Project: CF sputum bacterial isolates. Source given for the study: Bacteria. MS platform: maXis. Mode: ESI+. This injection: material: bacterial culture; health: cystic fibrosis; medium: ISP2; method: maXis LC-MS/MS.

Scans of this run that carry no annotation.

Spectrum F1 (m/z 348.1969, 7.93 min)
219.1692;1000,220.1716;252,236.1120;213,282.1509;188,331.2184;220,331.3090;188,333.2347;209,336.1589;213,346.3297;188,348.1954;192

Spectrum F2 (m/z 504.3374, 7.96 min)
179.0642;845,197.0773;1000,199.0916;690,221.0812;454,236.1229;609,254.1375;730,392.2061;557,444.3087;540,445.3161;534,501.3247;488

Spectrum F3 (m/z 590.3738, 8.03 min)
223.0906;483,280.1496;438,283.1131;448,284.2947;453,322.1622;463,354.2241;438,418.2134;577,479.2657;463,530.3419;650,588.3508;1000

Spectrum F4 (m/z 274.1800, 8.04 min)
147.0654;176,158.9975;154,159.0611;422,172.0686;161,175.0566;561,186.0460;161,216.0991;191,272.1567;227,272.1960;523,274.1765;1000

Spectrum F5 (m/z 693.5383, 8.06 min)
286.1784;274,313.2719;184,335.2143;1000,336.2168;205,343.0793;191,551.5010;571,552.5023;363,581.2327;193,690.4370;283,691.4374;269

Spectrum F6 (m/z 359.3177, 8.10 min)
85.8974;319,109.0986;387,121.0966;369,124.1148;350,260.1595;1000,282.1047;375,313.1922;337,315.3479;350,322.2143;400,331.2082;525

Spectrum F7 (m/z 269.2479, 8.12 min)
107.0768;322,128.9668;205,159.0609;535,172.0715;535,176.9729;223,184.0690;1000,185.0774;681,197.8506;220,201.0397;198,233.9709;245

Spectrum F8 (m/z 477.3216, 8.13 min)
153.0952;205,171.0633;231,175.1408;202,197.0660;699,207.0762;212,253.0657;394,365.1907;224,365.2394;237,366.1961;224,477.3159;1000

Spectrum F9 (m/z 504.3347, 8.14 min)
190.1190;122,206.1122;91,208.1256;105,236.1233;260,254.1360;189,305.1710;114,332.1823;104,392.2029;120,444.3067;652,504.3280;1000

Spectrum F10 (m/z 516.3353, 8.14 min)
139.0639;412,149.0534;388,202.1186;340,213.0715;616,248.1214;604,266.1333;400,344.1841;432,402.0732;292,404.2065;356,456.3029;1000

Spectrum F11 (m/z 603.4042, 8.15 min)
237.1187;221,292.1475;333,339.2251;309,354.1942;246,409.2642;270,426.3234;365,521.3986;242,542.3397;512,543.3767;1000,545.3784;256

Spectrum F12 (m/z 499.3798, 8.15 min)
163.1075;279,190.1214;348,236.1246;1000,237.1253;277,252.1157;269,254.1348;370,330.1612;181,336.2172;223,442.2841;375,497.3239;247

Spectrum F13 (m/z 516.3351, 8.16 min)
137.0614;258,195.0560;330,211.0846;308,213.0746;301,248.1238;1000,266.1349;796,344.1763;448,345.1871;298,404.2012;344,516.3287;989

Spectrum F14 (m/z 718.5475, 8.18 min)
119.0765;128,265.2446;185,360.3300;142,364.3143;431,381.2925;214,427.3210;121,577.5154;1000,578.5227;439,579.5289;188,716.4526;128

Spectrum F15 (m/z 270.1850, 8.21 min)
61.9992;182,159.0631;1000,160.0714;190,173.1113;172,175.0565;243,184.0715;669,185.0775;241,188.0745;190,189.0703;167,270.1814;519

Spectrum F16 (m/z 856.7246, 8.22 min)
58.0334;39,125.8854;42,164.1926;37,184.0680;1000,185.0703;50,426.3226;39,463.3034;71,494.1412;41,497.2790;39,854.7028;120

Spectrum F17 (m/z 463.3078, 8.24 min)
153.9236;230,217.9081;203,250.1392;300,260.1402;200,278.1365;233,342.2224;203,351.1724;1000,352.1771;470,353.3008;197,396.3075;210

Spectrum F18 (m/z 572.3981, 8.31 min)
181.0413;1000,248.1235;548,266.1348;967,267.1372;661,269.1042;559,280.1870;610,288.1937;633,329.1718;881,400.2645;554,512.3666;706

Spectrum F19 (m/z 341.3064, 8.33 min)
95.0776;532,100.0315;585,183.0828;617,185.0452;606,200.0952;553,212.0729;575,256.1275;521,303.1055;521,325.1913;511,339.2125;1000

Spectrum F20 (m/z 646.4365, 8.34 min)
241.1011;187,280.1488;226,283.1176;230,322.1607;214,339.2195;208,584.3860;202,586.4011;204,590.3948;210,644.4103;617,646.4301;1000

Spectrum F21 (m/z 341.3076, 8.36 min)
55.9901;233,109.8617;240,112.0118;240,175.0563;418,186.0473;353,202.0874;207,256.2616;218,284.2903;429,321.2050;1000,339.2216;767

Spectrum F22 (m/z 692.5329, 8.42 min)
143.1084;95,189.1521;97,231.0592;115,334.1553;125,371.2413;158,467.2767;115,551.5019;1000,552.5031;439,629.4147;97,690.4374;275

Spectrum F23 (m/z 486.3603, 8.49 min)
200.2015;431,211.0812;1000,212.0822;462,228.0171;161,228.2317;600,374.2272;801,377.1837;240,377.2585;227,484.4699;390,486.3530;918

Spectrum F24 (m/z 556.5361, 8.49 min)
197.0784;252,236.1238;421,255.1454;202,256.2567;181,283.2568;334,300.2856;665,301.2920;241,391.2805;220,500.3762;247,556.5283;1000

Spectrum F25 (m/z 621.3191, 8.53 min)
215.1410;262,223.0480;327,279.1066;402,320.1467;249,335.1703;369,453.1179;480,509.1844;1000,510.1886;535,565.2474;317,566.2451;245

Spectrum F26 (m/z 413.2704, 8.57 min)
171.0007;370,188.1837;140,189.0101;655,190.0140;223,201.0422;138,265.2895;147,288.1903;192,290.0014;147,301.1392;1000,413.2667;646

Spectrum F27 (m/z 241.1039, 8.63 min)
130.0625;394,130.9967;480,158.0506;685,159.0638;1000,172.0674;378,173.0823;433,184.0707;488,210.1045;465,220.0184;402,223.1182;527

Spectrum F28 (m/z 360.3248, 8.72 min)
101.9412;788,111.0810;1000,135.1125;848,146.1089;864,260.1639;773,264.0824;773,324.2373;848,330.1223;773,341.2378;924,343.2606;803

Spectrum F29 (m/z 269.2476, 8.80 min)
109.0975;217,126.0906;179,154.0417;204,159.0612;1000,172.0668;387,173.0779;220,184.0720;484,185.0764;761,186.0488;217,186.0844;311

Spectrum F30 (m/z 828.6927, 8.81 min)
184.0678;1000,185.0705;125,413.2630;156,414.2696;56,441.2984;102,463.2997;182,523.4641;46,524.4749;45,825.6591;48,826.6644;68

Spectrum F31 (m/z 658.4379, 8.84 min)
235.0888;725,241.0874;594,246.1507;627,261.0761;588,270.1798;1000,279.0847;712,292.1533;673,353.2064;745,577.4720;876,598.4082;791

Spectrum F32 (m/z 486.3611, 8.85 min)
219.1692;426,223.0945;214,228.2241;130,262.1006;201,263.1067;203,311.2943;331,349.0348;135,374.2278;843,375.2286;192,486.3540;1000

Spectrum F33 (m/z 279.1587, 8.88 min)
107.9555;494,121.0228;561,137.0240;494,144.1623;714,149.0185;1000,178.9899;769,188.1000;517,221.1027;659,247.1134;934,277.1557;539

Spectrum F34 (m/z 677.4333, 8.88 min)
95.0757;423,286.1805;429,288.1905;1000,321.3083;397,338.3396;840,339.3406;337,391.2771;554,509.1870;391,617.3828;217,675.4933;263

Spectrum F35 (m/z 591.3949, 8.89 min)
207.1015;150,211.0543;223,260.9390;157,286.1415;225,349.1200;182,413.2704;182,479.2576;237,492.3463;189,531.3524;203,591.3870;1000

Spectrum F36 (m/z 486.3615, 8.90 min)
204.1059;176,219.1799;207,262.1015;306,263.1075;186,331.1417;220,374.2250;541,375.2328;304,376.2274;162,484.3610;188,486.3542;1000

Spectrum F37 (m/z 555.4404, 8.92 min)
179.0677;222,197.0744;558,208.1276;242,234.1075;300,236.1225;1000,237.1188;229,254.1313;739,256.2600;451,283.2643;207,391.2805;283

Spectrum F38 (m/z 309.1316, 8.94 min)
93.0648;483,110.0911;405,151.0413;431,161.0916;422,174.0496;1000,175.0582;785,182.0506;388,200.0632;741,200.9687;431,215.9908;440

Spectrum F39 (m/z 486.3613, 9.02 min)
140.0755;143,175.1009;136,194.1289;134,203.0188;160,219.1725;196,264.1143;139,335.1499;184,353.1634;136,374.2223;1000,375.2372;294

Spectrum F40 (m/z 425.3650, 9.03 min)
98.9677;831,103.9517;831,121.0940;761,165.0015;887,197.0058;803,199.1452;789,229.1626;887,281.0221;817,294.6888;1000,423.1727;817

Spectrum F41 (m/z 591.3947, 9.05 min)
177.0730;415,213.0712;1000,214.0731;629,360.2149;648,461.2457;578,479.2524;698,481.2800;761,531.3574;415,533.3830;616,534.3785;472

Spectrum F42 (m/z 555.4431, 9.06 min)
197.0746;217,218.1125;153,234.1083;257,236.1230;432,252.1161;179,254.1348;1000,255.1375;118,446.2483;156,498.3531;130,553.3972;116

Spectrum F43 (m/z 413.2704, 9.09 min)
147.8455;168,184.0266;170,189.0103;734,190.0121;255,201.8188;165,226.1459;157,301.1359;1000,302.1379;234,323.2214;255,413.2650;612

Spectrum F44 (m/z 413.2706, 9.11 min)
170.9977;493,189.0094;1000,190.0151;408,255.2206;199,269.0482;196,296.2924;186,301.1347;846,302.1380;624,314.2097;186,373.1435;186

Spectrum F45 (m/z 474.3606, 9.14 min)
153.0475;1000,155.0533;249,171.0560;495,218.1130;253,250.0968;337,305.1616;312,361.1813;274,362.2274;740,363.2238;354,365.1906;551

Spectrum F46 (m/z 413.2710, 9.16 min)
143.0801;105,171.0004;231,172.0053;146,189.0106;828,190.0149;107,259.1557;87,265.2608;96,301.1382;1000,302.1419;141,303.1404;98

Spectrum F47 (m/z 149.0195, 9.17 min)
106.0663;414,107.0645;359,119.0558;365,120.0726;1000,121.0240;455,121.0703;435,131.0560;352,132.0604;393,134.0963;614,146.0801;317

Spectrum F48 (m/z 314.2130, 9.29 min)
132.0372;173,146.0520;245,174.0475;366,175.0575;1000,176.0654;236,186.0510;275,188.0658;407,189.0722;160,202.0816;178,312.1961;199

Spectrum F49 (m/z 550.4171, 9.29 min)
202.1174;471,225.1215;460,230.1153;360,248.1241;1000,249.1238;394,266.1355;780,337.2422;437,355.2520;628,439.3111;377,486.3501;460

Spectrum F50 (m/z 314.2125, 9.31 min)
132.0373;119,146.0535;295,175.0566;1000,176.0625;212,186.0520;209,188.0645;493,189.0724;244,202.0782;160,216.0975;171,312.1928;125

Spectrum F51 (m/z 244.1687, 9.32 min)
130.0650;147,132.9833;145,159.0620;1000,160.0657;214,162.0403;145,172.0690;432,173.0749;229,175.0629;204,185.0754;138,244.1658;578

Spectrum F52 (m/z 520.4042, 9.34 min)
163.8105;182,190.1180;231,191.0991;464,232.1268;213,250.1402;1000,251.1421;406,278.1294;301,296.1514;184,404.0823;204,408.2751;316

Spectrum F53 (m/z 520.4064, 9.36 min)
190.1159;182,191.1000;339,225.0724;157,250.1376;1000,251.1440;542,278.1369;136,297.1527;194,404.0626;135,408.2734;160,520.4001;296

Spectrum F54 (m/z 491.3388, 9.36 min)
73.0223;308,171.0781;373,215.1325;385,269.8723;314,376.0346;533,378.0506;438,379.2030;497,488.3652;402,489.1740;314,491.3345;1000

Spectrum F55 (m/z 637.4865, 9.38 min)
223.1379;496,335.1955;543,353.2018;434,363.2597;902,381.2755;750,423.2780;750,465.3259;949,577.4514;1000,578.4618;492,635.4580;441

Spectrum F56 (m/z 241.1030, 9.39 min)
136.0199;284,138.9758;269,158.0533;310,159.0625;1000,172.0721;442,173.0745;269,184.0718;502,210.1076;320,223.1163;376,226.1519;249

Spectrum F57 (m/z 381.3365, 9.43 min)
138.1305;967,151.1000;717,161.1273;850,177.0020;684,184.8806;733,194.1126;750,195.0146;783,261.1645;667,281.2061;1000,379.2031;750

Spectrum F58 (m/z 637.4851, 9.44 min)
109.0978;287,177.1556;296,223.1393;561,269.1373;378,353.2029;491,381.2736;313,465.3265;657,577.4513;626,578.4606;339,635.4516;1000

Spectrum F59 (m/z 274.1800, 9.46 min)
159.0615;424,160.0670;190,172.0739;348,175.0562;783,176.0590;190,188.0628;386,202.0771;231,272.1553;173,272.1996;655,274.1762;1000

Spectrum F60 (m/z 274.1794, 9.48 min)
146.0549;114,159.0617;343,172.0721;206,175.0581;1000,176.0649;160,186.0487;280,188.0630;384,200.1059;104,272.1981;714,274.1771;830

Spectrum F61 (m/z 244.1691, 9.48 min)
112.0225;219,120.0456;182,159.0613;1000,162.0531;176,172.0687;493,173.0770;202,174.0760;162,175.0566;162,184.0667;172,230.0857;212

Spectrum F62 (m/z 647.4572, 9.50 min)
145.0720;177,159.1335;153,181.0406;138,253.0650;141,279.0852;135,281.1831;141,320.1925;141,339.2183;153,536.3329;148,647.4521;1000

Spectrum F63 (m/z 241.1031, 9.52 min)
67.0311;297,158.0886;326,159.0612;1000,168.0728;308,172.0702;337,173.0854;331,192.9062;308,196.1062;302,210.1195;308,236.1950;320

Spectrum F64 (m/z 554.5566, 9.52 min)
149.0190;160,211.0838;296,270.2729;740,292.1338;167,298.3065;219,311.1750;155,311.2919;686,312.3004;165,552.5931;170,554.5499;1000

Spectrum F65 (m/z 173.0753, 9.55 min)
116.0548;348,117.0534;289,142.0582;289,145.0684;727,146.0941;328,155.0564;438,156.0711;308,158.1131;289,159.0836;592,160.0916;1000

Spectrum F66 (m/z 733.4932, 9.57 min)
103.0730;178,127.9156;187,153.1021;208,168.0618;172,184.0682;202,492.2864;219,589.5162;263,591.5534;275,673.4689;269,733.4901;1000

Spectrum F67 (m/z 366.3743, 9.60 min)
97.0336;167,97.0630;167,118.9580;167,125.1015;147,199.9633;161,200.1992;153,203.0134;125,284.2898;1000,290.3303;153,310.3081;136

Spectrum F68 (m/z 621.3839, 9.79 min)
110.9172;314,193.0893;319,209.0760;328,221.1736;309,253.0608;676,311.3072;319,340.3477;402,509.2975;412,618.3983;299,619.4167;1000

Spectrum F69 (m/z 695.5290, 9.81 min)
302.1335;125,320.1454;1000,321.1498;225,322.1472;120,338.1542;132,339.1765;87,376.2058;206,377.2104;145,394.2216;130,691.4311;95

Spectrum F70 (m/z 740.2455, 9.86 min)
146.1113;370,239.0531;323,241.0608;523,241.0997;1000,302.1516;340,323.1084;357,603.4310;345,603.5328;685,699.2042;549,737.4879;306

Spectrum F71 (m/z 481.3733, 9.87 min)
126.0571;190,167.0962;187,263.1932;274,312.1680;197,312.2877;216,313.1795;371,314.1842;261,316.1637;181,436.1551;190,481.3690;1000

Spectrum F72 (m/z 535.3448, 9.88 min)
137.1243;574,197.1596;537,260.2390;602,265.1713;528,276.9149;574,284.2903;528,308.2994;556,313.1901;889,532.3425;1000,533.3760;954

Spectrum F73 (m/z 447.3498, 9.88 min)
96.0365;152,145.0932;149,149.0165;1000,164.1006;191,193.1489;146,207.1360;155,319.1458;152,332.1494;155,386.2358;152,445.3083;146

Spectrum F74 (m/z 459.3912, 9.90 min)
104.9925;458,113.1264;475,150.0186;492,181.0454;542,218.1602;533,220.1967;517,273.1829;1000,291.1950;467,442.4142;500,457.3481;467

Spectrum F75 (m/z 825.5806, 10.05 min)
334.1650;130,352.1699;158,522.3205;199,559.3657;1000,559.8685;589,560.3647;596,560.8625;358,561.3595;285,822.6453;146,825.5775;144

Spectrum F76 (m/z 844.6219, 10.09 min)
184.0693;224,297.0883;269,298.1014;143,313.1948;129,314.2072;1000,315.2139;273,316.2240;331,317.2197;157,395.1628;141,844.6202;140

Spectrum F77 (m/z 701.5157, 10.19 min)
147.0935;171,170.0871;298,172.1015;193,173.0715;1000,174.1198;174,175.1191;190,313.1722;234,355.2459;171,553.3826;785,554.3892;375

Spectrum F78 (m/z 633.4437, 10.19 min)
136.9305;304,179.0718;323,213.0673;435,223.0573;458,241.0644;570,300.1613;323,345.2020;374,347.1083;1000,349.1100;608,365.1293;809

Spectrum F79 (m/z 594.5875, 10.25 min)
105.0275;167,234.2167;153,283.2614;417,338.3388;581,339.3213;125,492.9771;130,588.6003;122,591.5677;125,592.5021;130,594.5804;1000

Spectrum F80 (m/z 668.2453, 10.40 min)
251.0843;610,269.0938;1000,271.1645;478,279.0809;603,297.0923;735,407.2795;485,441.2517;471,664.4707;588,665.4385;529,665.4539;544

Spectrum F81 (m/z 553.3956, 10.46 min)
133.0815;62,263.1895;78,264.2076;65,313.1774;1000,314.1796;151,315.1794;136,550.6234;69,551.1519;68,551.6252;220,553.3880;261

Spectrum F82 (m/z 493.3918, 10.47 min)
107.0272;155,116.1128;168,269.1302;455,270.1366;163,377.0553;195,378.0488;258,381.2581;1000,382.2641;290,384.2675;218,472.2875;179

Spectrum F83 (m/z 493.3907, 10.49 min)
171.1379;125,227.0206;136,269.1348;282,336.1796;132,378.0556;141,381.2588;911,410.8149;148,442.8083;136,490.4376;132,493.3843;1000

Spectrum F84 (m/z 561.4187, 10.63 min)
169.0427;235,274.1941;128,337.1691;200,337.3189;128,353.3492;134,449.2860;401,450.2884;194,451.3036;186,559.5151;219,561.4104;1000

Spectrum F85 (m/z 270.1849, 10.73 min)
148.0705;251,159.0610;495,168.0776;240,172.0709;469,175.0543;302,184.0711;415,185.0767;800,186.0491;1000,186.0825;473,202.0830;364

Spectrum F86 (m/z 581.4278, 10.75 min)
245.1443;182,263.1602;200,265.1695;194,291.2292;196,311.2938;175,313.1787;1000,341.2121;973,342.2132;255,518.4298;185,581.4224;369

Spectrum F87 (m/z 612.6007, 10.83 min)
147.0917;201,194.0987;179,222.0829;198,234.8236;179,239.0898;186,260.1718;195,313.2661;182,313.3295;189,355.0689;396,612.5948;1000

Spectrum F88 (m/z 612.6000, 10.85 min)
222.0743;688,299.0615;805,311.2901;414,355.0664;1000,356.0780;469,358.0637;523,418.9955;703,502.8560;469,536.5834;422,610.5703;445

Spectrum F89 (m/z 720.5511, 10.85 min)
111.1082;214,138.1350;241,173.0666;214,173.0902;214,179.1098;207,202.1100;241,287.0984;244,313.2730;226,564.4303;207,720.5416;1000

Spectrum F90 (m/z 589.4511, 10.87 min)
263.1552;506,267.1921;357,283.1833;435,354.3491;494,474.3103;756,475.3148;702,499.9917;363,529.4216;744,530.3808;571,587.4289;1000

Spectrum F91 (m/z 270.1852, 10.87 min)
113.1455;434,118.9580;476,156.0760;469,172.0703;441,184.0725;703,185.0785;1000,186.0490;614,186.0874;600,202.0847;517,229.1268;441

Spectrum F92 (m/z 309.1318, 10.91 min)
109.0914;407,120.0782;343,159.0427;414,174.0469;364,186.0485;1000,199.0583;664,203.8675;371,228.1308;357,251.1216;386,297.1121;371

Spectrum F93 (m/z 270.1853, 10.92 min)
146.0534;260,159.0628;319,168.0827;267,172.0695;333,175.0570;295,184.0728;1000,185.0749;326,186.0485;541,186.0866;344,198.0829;316

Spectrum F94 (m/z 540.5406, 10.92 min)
256.2602;565,282.2677;188,283.2630;212,284.2567;204,284.2942;329,287.3040;204,311.2888;1000,312.2968;196,353.2513;224,384.3613;212

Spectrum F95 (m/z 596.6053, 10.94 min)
283.2586;231,311.2896;575,312.2916;175,312.3225;424,313.3236;227,314.3342;95,338.3435;120,340.3506;189,594.5813;354,596.5965;1000

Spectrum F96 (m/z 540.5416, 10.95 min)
115.9115;281,135.1050;271,249.7743;306,256.2589;1000,259.8094;286,311.2894;769,420.3869;261,442.7077;251,496.3107;342,538.4614;291

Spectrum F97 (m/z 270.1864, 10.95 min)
103.9519;261,159.0612;437,169.0801;234,172.0736;721,176.0609;243,184.0689;1000,185.0768;761,186.0484;536,202.0814;279,228.1582;266

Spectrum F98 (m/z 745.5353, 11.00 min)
145.1199;194,184.0713;378,371.2260;200,506.9700;232,508.9699;197,603.5324;298,604.5421;470,709.3787;286,743.5475;229,745.5242;1000

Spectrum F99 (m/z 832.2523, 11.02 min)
184.0687;782,239.0898;176,281.0524;167,299.0562;530,355.0669;1000,356.0654;448,357.0699;240,359.0240;234,429.0819;154,577.1575;163

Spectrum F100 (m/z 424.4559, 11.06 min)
156.1378;750,210.9820;735,235.2319;859,250.0882;828,250.7715;844,256.2557;1000,257.2655;719,287.1216;859,327.9922;906,403.9791;781
